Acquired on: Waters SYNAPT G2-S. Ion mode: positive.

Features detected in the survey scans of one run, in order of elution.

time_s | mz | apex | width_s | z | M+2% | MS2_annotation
32 | 129.015 | 1.1e4 | 16 | - | - |
32 | 144.993 | 4.2e3 | 16 | - | - |
35 | 170.093 | 8.1e4 | 12 | - | - |
35 | 110.072 | 6.3e3 | 25 | - | - |
35 | 268.947 | 4.9e3 | 20 | - | - |
35 | 130.087 | 4.0e3 | 24 | - | - |
40 | 114.067 | 4.1e5 | 16 | - | - |
40 | 138.055 | 3.1e5 | 16 | - | - |
40 | 160.097 | 1.3e5 | 20 | - | - |
40 | 141.066 | 8.3e4 | 20 | - | - |
40 | 118.087 | 1.7e4 | 20 | - | - |
44 | 144.103 | 2.8e6 | 12 | 1 | - |
44 | 124.087 | 1.3e4 | 21 | - | - |
44 | 132.066 | 1.2e4 | 12 | - | - |
44 | 110.061 | 1.0e4 | 12 | - | - |
44 | 182.058 | 7.3e3 | 24 | - | - |
44 | 171.077 | 7.1e3 | 12 | - | - |
44 | 196.869 | 7.0e3 | 21 | - | - |
44 | 116.107 | 6.2e3 | 12 | - | - |
44 | 180.895 | 6.1e3 | 16 | - | - |
44 | 127.051 | 5.4e3 | 12 | - | - |
44 | 314.085 | 3.2e3 | 16 | - | - |
48 | 153.066 | 1.2e5 | 16 | - | - |
48 | 146.082 | 4.9e4 | 12 | - | - |
48 | 142.087 | 4.4e4 | 12 | - | - |
48 | 144.066 | 3.0e4 | 16 | - | - |
48 | 182.080 | 2.6e4 | 16 | - | - |
48 | 154.050 | 2.0e4 | 16 | - | - |
48 | 158.118 | 2.0e4 | 12 | - | - |
48 | 124.076 | 1.5e4 | 12 | - | - |
48 | 100.076 | 1.5e4 | 16 | - | - |
48 | 116.071 | 1.4e4 | 16 | - | - |
48 | 220.120 | 1.4e4 | 12 | - | - |
48 | 184.060 | 1.0e4 | 12 | - | - |
48 | 231.098 | 9.9e3 | 12 | - | - |
48 | 130.050 | 9.4e3 | 25 | - | - |
48 | 128.071 | 8.9e3 | 21 | - | - |
48 | 183.077 | 8.9e3 | 12 | - | - |
48 | 217.155 | 8.8e3 | 21 | - | - |
48 | 126.092 | 8.0e3 | 12 | - | - |
48 | 152.070 | 8.0e3 | 16 | - | - |
48 | 143.118 | 7.9e3 | 12 | - | - |
48 | 173.092 | 7.8e3 | 16 | - | - |
48 | 155.082 | 6.4e3 | 12 | - | - |
48 | 125.071 | 6.4e3 | 16 | - | - |
48 | 158.093 | 5.9e3 | 20 | - | - |
48 | 330.059 | 5.7e3 | 16 | - | - |
48 | 156.077 | 5.0e3 | 29 | - | - |
48 | 170.081 | 5.0e3 | 12 | - | - |
48 | 231.145 | 4.9e3 | 24 | - | - |
48 | 140.071 | 4.7e3 | 16 | - | - |
48 | 108.045 | 4.5e3 | 20 | - | - |
48 | 158.129 | 4.1e3 | 20 | - | - |
48 | 187.108 | 4.1e3 | 12 | - | - |
48 | 114.055 | 4.1e3 | 12 | - | - |
48 | 198.076 | 4.1e3 | 17 | - | - |
48 | 217.118 | 3.5e3 | 20 | - | - |
48 | 245.113 | 3.3e3 | 16 | - | - |
48 | 263.110 | 3.2e3 | 24 | - | - |
48 | 204.087 | 3.2e3 | 12 | - | - |
48 | 187.058 | 3.1e3 | 16 | - | - |
52 | 167.057 | 1.1e5 | 13 | - | - |
52 | 110.035 | 1.3e4 | 13 | - | - |
52 | 267.059 | 1.0e4 | 13 | - | - |
52 | 112.051 | 4.4e3 | 24 | - | - |
56 | 215.016 | 8.6e4 | 20 | 1 | 2 |
56 | 236.998 | 1.1e4 | 20 | - | - |
56 | 153.041 | 9.1e3 | 17 | - | - |
56 | 152.032 | 6.9e3 | 17 | - | - |
56 | 201.956 | 5.7e3 | 16 | - | - |
56 | 313.064 | 4.3e3 | 17 | - | - |
61 | 367.150 | 4.2e4 | 20 | 1 | 3 |
61 | 139.003 | 7.6e3 | 16 | - | - |
61 | 247.108 | 5.1e3 | 20 | - | - |
61 | 389.132 | 4.2e3 | 16 | - | - |
64 | 146.082 | 3.1e4 | 16 | - | - |
64 | 136.076 | 1.7e4 | 15 | - | - |
64 | 165.055 | 1.0e4 | 12 | - | - |
64 | 123.045 | 9.0e3 | 12 | - | - |
64 | 199.108 | 5.1e3 | 28 | - | - |
64 | 127.039 | 4.4e3 | 23 | 1 | - |
69 | 247.129 | 1.6e4 | 20 | 1 | - |
69 | 216.033 | 1.5e4 | 12 | - | - |
69 | 262.038 | 1.5e4 | 12 | - | - |
69 | 344.059 | 1.4e4 | 15 | - | - |
69 | 204.134 | 1.3e4 | 15 | - | - |
69 | 284.020 | 9.5e3 | 12 | - | - |
69 | 118.087 | 8.0e3 | 20 | 1 | - |
69 | 204.064 | 4.6e3 | 15 | - | - |
69 | 325.053 | 4.5e3 | 20 | 1 | - |
69 | 306.002 | 4.2e3 | 23 | - | - |
69 | 116.108 | 3.7e3 | 15 | - | - |
69 | 181.097 | 3.3e3 | 28 | - | - |
72 | 241.155 | 3.9e4 | 31 | - | - |
72 | 231.084 | 1.6e4 | 16 | 1 | - |
72 | 185.067 | 3.6e3 | 16 | - | - |
72 | 230.103 | 3.5e3 | 25 | - | - |
76 | 174.124 | 1.3e5 | 23 | 1 | 1 |
81 | 326.087 | 2.6e4 | 13 | - | - | C14H16NO8+
81 | 136.040 | 2.5e4 | 16 | - | - |
81 | 268.104 | 5.3e3 | 16 | - | - |
81 | 136.062 | 5.2e3 | 16 | - | - |
81 | 150.055 | 4.8e3 | 16 | - | - |
81 | 348.069 | 4.6e3 | 25 | - | - |
81 | 129.055 | 3.4e3 | 16 | - | - |
84 | 153.066 | 2.0e5 | 16 | 1 | - | C7H9N2O2+
84 | 173.079 | 1.6e4 | 16 | - | - |
84 | 144.066 | 1.2e4 | 16 | - | - |
84 | 330.060 | 1.1e4 | 16 | - | - |
84 | 137.046 | 5.9e3 | 20 | - | - |
89 | 182.068 | 2.8e4 | 16 | - | - |
89 | 166.050 | 8.2e3 | 16 | - | - |
89 | 168.064 | 7.8e3 | 12 | - | - |
89 | 184.060 | 5.0e3 | 12 | - | - |
89 | 186.056 | 3.2e3 | 21 | - | - |
92 | 120.082 | 6.7e4 | 16 | 1 | - | C8H10N+
92 | 276.144 | 2.6e4 | 13 | - | - |
92 | 257.114 | 2.0e4 | 13 | 1 | - |
92 | 343.064 | 1.9e4 | 13 | 1 | - |
92 | 239.101 | 1.7e4 | 13 | - | - |
92 | 203.082 | 1.6e4 | 16 | - | - |
92 | 232.064 | 9.6e3 | 13 | - | - |
92 | 157.077 | 3.9e3 | 16 | - | - |
92 | 121.066 | 3.7e3 | 58 | - | - |
92 | 145.050 | 3.4e3 | 16 | - | - |
92 | 158.060 | 3.3e3 | 25 | - | - |
97 | 260.150 | 3.1e4 | 15 | - | - |
97 | 155.057 | 1.9e4 | 15 | - | - |
97 | 218.139 | 8.2e3 | 20 | - | - |
97 | 227.126 | 4.9e3 | 20 | - | - |
100 | 262.165 | 7.5e4 | 12 | - | - |
100 | 150.092 | 1.9e4 | 17 | - | - |
100 | 307.123 | 1.5e4 | 12 | - | - |
100 | 334.112 | 6.4e3 | 20 | - | - |
100 | 226.069 | 6.0e3 | 17 | - | - |
100 | 339.069 | 4.3e3 | 34 | - | - |
104 | 167.057 | 1.1e6 | 12 | - | - | C6H7N4O2+
104 | 290.160 | 1.6e5 | 12 | 1 | - |
104 | 227.103 | 2.2e4 | 15 | - | - |
104 | 367.150 | 1.9e4 | 20 | - | - |
104 | 182.080 | 1.2e4 | 15 | - | - |
104 | 231.084 | 1.1e4 | 24 | - | - |
104 | 129.055 | 1.1e4 | 25 | - | - |
104 | 249.085 | 9.7e3 | 12 | - | - |
104 | 209.093 | 7.0e3 | 15 | - | - |
104 | 217.105 | 7.0e3 | 24 | - | - |
104 | 199.108 | 6.1e3 | 12 | - | - |
104 | 169.061 | 5.7e3 | 12 | - | - |
104 | 210.077 | 5.4e3 | 15 | - | - |
104 | 230.048 | 4.6e3 | 15 | - | - |
104 | 334.186 | 4.5e3 | 15 | - | - |
104 | 201.075 | 4.4e3 | 20 | - | - |
104 | 206.082 | 4.3e3 | 45 | - | - |
104 | 223.107 | 4.2e3 | 24 | - | - |
104 | 269.060 | 4.0e3 | 37 | - | - |
104 | 283.076 | 3.9e3 | 29 | - | - |
104 | 180.103 | 3.8e3 | 36 | - | - |
104 | 138.092 | 3.7e3 | 29 | - | - |
104 | 158.081 | 3.6e3 | 20 | - | - |
104 | 215.074 | 3.3e3 | 20 | - | - |
104 | 135.030 | 3.3e3 | 12 | - | - |
109 | 120.082 | 3.0e5 | 17 | 1 | - |
109 | 180.089 | 1.9e5 | 20 | 1 | - | C7H10N5O+
109 | 166.087 | 4.6e4 | 17 | 1 | - |
109 | 154.051 | 3.3e4 | 17 | - | - |
109 | 103.055 | 3.0e4 | 21 | - | - |
109 | 256.118 | 2.6e4 | 25 | - | - |
109 | 312.130 | 2.2e4 | 20 | - | - |
109 | 137.046 | 2.1e4 | 17 | - | - |
109 | 401.142 | 1.9e4 | 17 | - | - |
109 | 221.092 | 1.4e4 | 17 | - | - |
109 | 175.087 | 1.0e4 | 17 | - | - |
109 | 164.108 | 7.4e3 | 17 | - | - |
109 | 316.097 | 7.0e3 | 12 | - | - |
109 | 169.098 | 7.0e3 | 29 | - | - |
109 | 200.129 | 7.0e3 | 34 | - | - |
109 | 182.118 | 5.3e3 | 21 | - | - |
109 | 213.075 | 4.3e3 | 12 | - | - |
109 | 222.076 | 3.3e3 | 21 | - | - |
112 | 302.160 | 9.2e4 | 13 | - | - |
112 | 148.113 | 5.1e4 | 13 | - | - |
112 | 279.134 | 4.8e4 | 13 | - | - |
112 | 132.045 | 3.1e4 | 12 | - | - |
112 | 171.064 | 1.8e4 | 17 | - | - |
112 | 126.092 | 1.7e4 | 17 | - | - |
112 | 223.096 | 1.2e4 | 17 | - | - |
112 | 248.095 | 1.1e4 | 25 | - | - |
112 | 274.165 | 1.1e4 | 17 | - | - |
112 | 184.097 | 1.1e4 | 17 | - | - |
112 | 192.102 | 9.7e3 | 21 | - | - |
112 | 240.123 | 9.7e3 | 17 | - | - |
112 | 237.124 | 9.7e3 | 17 | - | - |
112 | 174.092 | 9.4e3 | 21 | - | - |
112 | 238.108 | 7.3e3 | 22 | - | - |
112 | 176.108 | 7.1e3 | 17 | - | - |
112 | 369.081 | 6.9e3 | 22 | - | - |
112 | 152.108 | 6.7e3 | 24 | - | - |
112 | 194.118 | 6.4e3 | 17 | - | - |
112 | 213.124 | 5.9e3 | 22 | - | - |
112 | 254.102 | 5.6e3 | 29 | - | - |
112 | 269.150 | 5.4e3 | 36 | - | - |
112 | 208.097 | 4.8e3 | 41 | - | - |
112 | 218.082 | 4.7e3 | 22 | - | - |
112 | 107.050 | 4.5e3 | 29 | - | - |
112 | 178.087 | 3.6e3 | 41 | - | - |
112 | 274.092 | 3.3e3 | 25 | - | - |
117 | 188.071 | 6.4e5 | 13 | - | - |
117 | 181.072 | 6.2e5 | 21 | - | - |
117 | 146.061 | 2.7e5 | 13 | - | - | C9H8NO+
117 | 205.097 | 8.8e4 | 17 | - | - | C11H13N2O2+
117 | 118.066 | 7.2e4 | 17 | - | - |
117 | 399.126 | 4.2e4 | 17 | 1 | - |
117 | 201.124 | 3.8e4 | 21 | - | - |
117 | 170.061 | 3.6e4 | 22 | - | - |
117 | 121.029 | 2.8e4 | 21 | - | - |
117 | 229.155 | 1.6e4 | 17 | - | - |
117 | 281.100 | 1.5e4 | 17 | - | - |
117 | 255.134 | 1.4e4 | 17 | - | - |
117 | 132.081 | 1.4e4 | 17 | - | - |
117 | 195.114 | 1.1e4 | 17 | - | - |
117 | 130.051 | 1.0e4 | 25 | - | - |
117 | 116.071 | 9.1e3 | 41 | - | - |
117 | 115.055 | 9.0e3 | 29 | - | - |
117 | 123.045 | 8.6e3 | 17 | - | - |
117 | 229.118 | 8.1e3 | 22 | - | - |
117 | 197.093 | 7.9e3 | 17 | - | - |
117 | 196.061 | 7.6e3 | 21 | - | - |
117 | 176.071 | 7.0e3 | 17 | - | - |
117 | 160.076 | 7.0e3 | 17 | - | - |
117 | 251.102 | 6.4e3 | 33 | - | - |
117 | 224.129 | 6.2e3 | 17 | - | - |
117 | 209.129 | 5.9e3 | 21 | - | - |
117 | 277.117 | 5.7e3 | 21 | - | - |
117 | 196.097 | 5.6e3 | 25 | - | - |
117 | 165.091 | 5.4e3 | 46 | - | - |
117 | 172.097 | 4.8e3 | 50 | - | - |
117 | 341.123 | 4.7e3 | 17 | - | - |
117 | 178.123 | 4.6e3 | 25 | - | - |
117 | 183.113 | 4.3e3 | 21 | - | - |
117 | 218.044 | 4.2e3 | 29 | - | - |
117 | 380.095 | 4.2e3 | 29 | - | - |
117 | 269.113 | 4.1e3 | 29 | - | - |
117 | 198.113 | 3.9e3 | 21 | - | - |
117 | 206.118 | 3.2e3 | 17 | - | - |
117 | 110.072 | 3.2e3 | 25 | - | - |
121 | 162.055 | 8.4e4 | 17 | 1 | - | C9H8NO2+
121 | 385.147 | 4.2e4 | 13 | - | - |
121 | 235.108 | 2.1e4 | 13 | - | - |
121 | 253.117 | 1.0e4 | 25 | - | - |
121 | 281.150 | 9.5e3 | 25 | - | - |
121 | 295.116 | 7.5e3 | 38 | - | - |
121 | 190.087 | 7.4e3 | 17 | - | - |
121 | 150.056 | 6.5e3 | 41 | - | - |
121 | 267.134 | 6.4e3 | 25 | - | - |
121 | 251.140 | 6.3e3 | 13 | - | - |
121 | 210.113 | 5.8e3 | 25 | - | - |
121 | 207.065 | 5.8e3 | 16 | - | - |
121 | 194.081 | 5.1e3 | 24 | - | - |
121 | 279.097 | 4.6e3 | 29 | - | - |
121 | 255.085 | 4.3e3 | 29 | - | - |
121 | 163.040 | 4.0e3 | 24 | - | - |
121 | 211.109 | 4.0e3 | 38 | - | - |
121 | 125.060 | 3.4e3 | 24 | - | - |
121 | 304.120 | 3.2e3 | 16 | - | - |
126 | 288.180 | 5.8e4 | 21 | - | - |
126 | 338.087 | 4.9e4 | 21 | - | - |
126 | 317.121 | 4.3e4 | 12 | - | - |
126 | 185.081 | 2.3e4 | 16 | - | - |
126 | 272.093 | 1.2e4 | 21 | - | - |
126 | 154.087 | 9.7e3 | 21 | - | - |
126 | 215.089 | 8.6e3 | 16 | - | - |
126 | 193.050 | 7.8e3 | 33 | - | - |
126 | 391.157 | 6.7e3 | 17 | - | - |
126 | 153.055 | 5.8e3 | 29 | - | - |
126 | 195.064 | 5.5e3 | 33 | - | - |
126 | 261.124 | 4.8e3 | 24 | - | - |
126 | 278.103 | 4.8e3 | 16 | - | - |
126 | 165.055 | 4.8e3 | 46 | - | - |
126 | 122.026 | 4.6e3 | 41 | - | - |
126 | 156.103 | 4.5e3 | 21 | - | - |
126 | 403.157 | 4.4e3 | 50 | - | - |
126 | 252.086 | 4.3e3 | 29 | - | - |
126 | 378.080 | 4.1e3 | 21 | - | - |
126 | 209.116 | 3.4e3 | 37 | - | - |
126 | 234.112 | 3.3e3 | 21 | - | - |
126 | 133.086 | 3.2e3 | 21 | - | - |
129 | 197.129 | 3.2e4 | 12 | - | - |
129 | 347.127 | 2.3e4 | 21 | - | - |
129 | 192.066 | 2.2e4 | 21 | - | - |
129 | 381.115 | 9.7e3 | 25 | - | - |
129 | 179.071 | 8.3e3 | 17 | - | - |
129 | 393.079 | 7.9e3 | 24 | - | - |
129 | 232.097 | 7.8e3 | 21 | - | - |
129 | 241.105 | 7.1e3 | 29 | - | - |
129 | 137.060 | 6.5e3 | 29 | - | - |
129 | 149.060 | 6.0e3 | 34 | - | - |
129 | 325.126 | 4.9e3 | 34 | - | - |
129 | 409.111 | 4.3e3 | 21 | - | - |
129 | 119.086 | 4.2e3 | 58 | - | - |
129 | 290.196 | 3.2e3 | 24 | - | - |
129 | 355.101 | 3.1e3 | 37 | - | - |
133 | 263.103 | 2.4e4 | 25 | - | - |
133 | 395.095 | 1.6e4 | 25 | 1 | - |
133 | 177.055 | 1.5e4 | 37 | - | - |
133 | 383.131 | 1.4e4 | 21 | - | - |
133 | 439.157 | 1.3e4 | 21 | - | - |
133 | 303.087 | 1.2e4 | 25 | - | - |
133 | 340.176 | 1.1e4 | 17 | - | - |
133 | 127.040 | 9.1e3 | 24 | - | - |
133 | 134.061 | 8.0e3 | 33 | - | - |
133 | 225.074 | 7.3e3 | 21 | - | - |
133 | 223.133 | 7.0e3 | 21 | - | - |
133 | 219.064 | 6.5e3 | 21 | - | - |
133 | 225.124 | 5.9e3 | 24 | - | - |
133 | 379.099 | 5.8e3 | 21 | - | - |
133 | 423.126 | 5.5e3 | 17 | - | - |
133 | 167.070 | 4.7e3 | 29 | - | - |
133 | 387.162 | 4.6e3 | 29 | - | - |
133 | 255.103 | 3.8e3 | 24 | - | - |
133 | 205.123 | 3.5e3 | 25 | - | - |
138 | 130.051 | 1.8e6 | 13 | - | - |
138 | 265.118 | 1.1e6 | 21 | - | - | C13H16N2O4 [M+H]+
138 | 248.092 | 3.2e5 | 13 | - | - | C13H14NO4+
138 | 136.076 | 2.5e5 | 17 | - | - |
138 | 129.067 | 2.3e5 | 13 | - | - |
138 | 247.108 | 1.9e5 | 17 | - | - |
138 | 147.077 | 1.2e5 | 17 | - | - |
138 | 118.066 | 9.1e4 | 13 | - | - |
138 | 219.113 | 5.5e4 | 25 | - | - |
138 | 220.097 | 4.0e4 | 13 | - | - |
138 | 263.139 | 2.4e4 | 21 | - | - |
138 | 284.094 | 5.8e3 | 25 | - | - |
138 | 300.181 | 5.7e3 | 29 | - | - |
138 | 453.210 | 4.7e3 | 22 | - | - |
138 | 145.029 | 4.1e3 | 21 | - | - |
138 | 266.139 | 4.1e3 | 21 | - | - |
142 | 319.127 | 5.1e4 | 36 | - | - |
142 | 105.034 | 3.9e4 | 17 | - | - |
142 | 243.134 | 2.3e4 | 13 | - | - |
142 | 202.048 | 1.7e4 | 21 | - | - |
142 | 397.110 | 1.6e4 | 17 | - | - |
142 | 152.071 | 1.2e4 | 21 | - | - |
142 | 330.191 | 1.2e4 | 13 | - | - |
142 | 226.108 | 1.0e4 | 13 | - | - |
142 | 164.071 | 7.6e3 | 13 | - | - |
142 | 467.189 | 7.0e3 | 22 | - | - |
142 | 133.102 | 7.0e3 | 24 | - | - |
142 | 221.080 | 6.9e3 | 37 | - | - |
142 | 229.104 | 3.9e3 | 24 | - | - |
146 | 326.160 | 3.6e5 | 25 | - | - | C16H24NO6+
146 | 292.158 | 3.6e4 | 13 | - | - |
146 | 285.131 | 2.7e4 | 25 | - | - |
146 | 283.115 | 1.8e4 | 29 | - | - |
146 | 350.087 | 9.3e3 | 20 | - | - |
146 | 223.095 | 8.5e3 | 17 | - | - |
146 | 425.179 | 7.3e3 | 25 | - | - |
146 | 105.071 | 6.6e3 | 29 | - | - |
146 | 346.132 | 5.2e3 | 22 | - | - |
146 | 237.075 | 4.5e3 | 58 | - | - |
146 | 183.102 | 4.5e3 | 41 | - | - |
146 | 322.131 | 4.0e3 | 41 | - | - |
146 | 249.112 | 3.5e3 | 32 | - | - |
150 | 294.170 | 2.3e4 | 17 | - | - |
150 | 269.136 | 8.6e3 | 17 | - | - |
150 | 391.100 | 8.0e3 | 29 | - | - |
150 | 342.191 | 6.1e3 | 33 | - | - |
150 | 316.212 | 5.3e3 | 20 | - | - |
155 | 225.110 | 2.6e5 | 16 | - | - |
155 | 302.196 | 5.9e4 | 16 | - | - |
155 | 239.089 | 1.9e4 | 12 | - | - |
155 | 135.045 | 1.7e4 | 16 | - | - |
155 | 149.097 | 1.5e4 | 16 | - | - |
155 | 146.061 | 1.3e4 | 20 | - | - |
155 | 153.055 | 9.6e3 | 16 | - | - |
155 | 167.107 | 6.1e3 | 16 | - | - |
155 | 107.086 | 5.5e3 | 20 | - | - |
155 | 209.129 | 5.1e3 | 29 | - | - |
155 | 205.085 | 4.7e3 | 61 | - | - |
155 | 190.087 | 4.2e3 | 20 | - | - |
155 | 236.092 | 4.0e3 | 20 | - | - |
155 | 121.102 | 3.9e3 | 49 | - | - |
155 | 367.137 | 3.8e3 | 41 | - | - |
155 | 191.107 | 3.7e3 | 78 | - | - |
155 | 131.086 | 3.4e3 | 57 | - | - |
155 | 135.118 | 3.2e3 | 25 | - | - |
158 | 211.144 | 1.1e5 | 16 | - | - |
158 | 369.152 | 3.8e4 | 12 | - | - |
158 | 374.084 | 2.9e4 | 20 | - | - |
158 | 288.085 | 1.7e4 | 15 | - | - |
158 | 334.092 | 1.1e4 | 17 | - | - |
158 | 260.186 | 8.5e3 | 20 | - | - |
158 | 170.061 | 6.0e3 | 29 | - | - |
162 | 232.986 | 3.1e4 | 12 | - | - |
162 | 297.145 | 1.4e4 | 34 | - | - |
162 | 273.131 | 7.9e3 | 20 | - | - |
162 | 239.139 | 5.2e3 | 46 | - | - |
162 | 387.126 | 4.3e3 | 15 | - | - |
162 | 238.108 | 3.7e3 | 32 | - | - |
167 | 235.170 | 6.1e4 | 12 | - | - |
167 | 199.022 | 3.0e4 | 17 | - | - |
